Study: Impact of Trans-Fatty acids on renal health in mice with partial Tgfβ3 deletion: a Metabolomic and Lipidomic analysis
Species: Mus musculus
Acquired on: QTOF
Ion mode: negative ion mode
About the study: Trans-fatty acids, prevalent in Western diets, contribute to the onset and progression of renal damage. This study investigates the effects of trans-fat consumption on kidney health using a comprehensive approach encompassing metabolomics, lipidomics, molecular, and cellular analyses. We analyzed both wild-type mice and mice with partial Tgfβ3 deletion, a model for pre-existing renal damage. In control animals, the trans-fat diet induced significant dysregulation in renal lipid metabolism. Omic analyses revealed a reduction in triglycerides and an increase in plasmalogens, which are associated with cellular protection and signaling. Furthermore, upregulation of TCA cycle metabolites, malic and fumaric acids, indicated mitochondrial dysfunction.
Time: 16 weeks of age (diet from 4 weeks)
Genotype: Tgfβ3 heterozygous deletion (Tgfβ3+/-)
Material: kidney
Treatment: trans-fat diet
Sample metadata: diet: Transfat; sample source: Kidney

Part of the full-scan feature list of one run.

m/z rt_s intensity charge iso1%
180.917 463 1.7e3 - -
289.908 463 1.1e3 - -
726.121 464 1.4e3 - -
756.482 465 1.3e3 1 41
430.048 466 1.4e3 - -
727.119 466 1.3e3 - -
770.497 468 1.1e3 - -
236.949 469 1.1e3 - -
226.968 470 1.1e3 - -
221.968 470 1.1e3 - -
193.030 471 1.5e3 - -
242.977 471 1.1e3 - -
119.009 474 1.1e3 - -
503.067 475 2.4e3 - -
311.039 476 9.7e2 - -
217.861 478 2.1e3 - -
225.917 479 1.4e3 - -
368.006 480 9.5e2 - -
299.936 481 3.6e3 - -
255.943 481 1.2e3 - -
176.950 481 1.0e3 - -
370.004 482 2.3e3 - -
858.548 482 1.4e3 1 50
401.975 482 1.2e3 - -
284.987 488 1.3e3 - -
363.928 490 1.4e3 - -
147.965 491 2.5e3 - -
387.964 491 9.5e2 - -
756.076 493 1.8e3 - -
755.078 496 2.4e3 - -
758.497 502 1.3e3 - -
119.010 503 1.1e3 - -
754.077 504 3.5e3 - -
239.908 508 1.3e3 - -
796.512 511 2.1e3 - -
725.122 512 2.3e3 - -
672.027 512 1.2e3 - -
293.987 514 2.5e3 - -
980.997 514 9.8e2 2 93
958.496 515 1.5e3 2 63
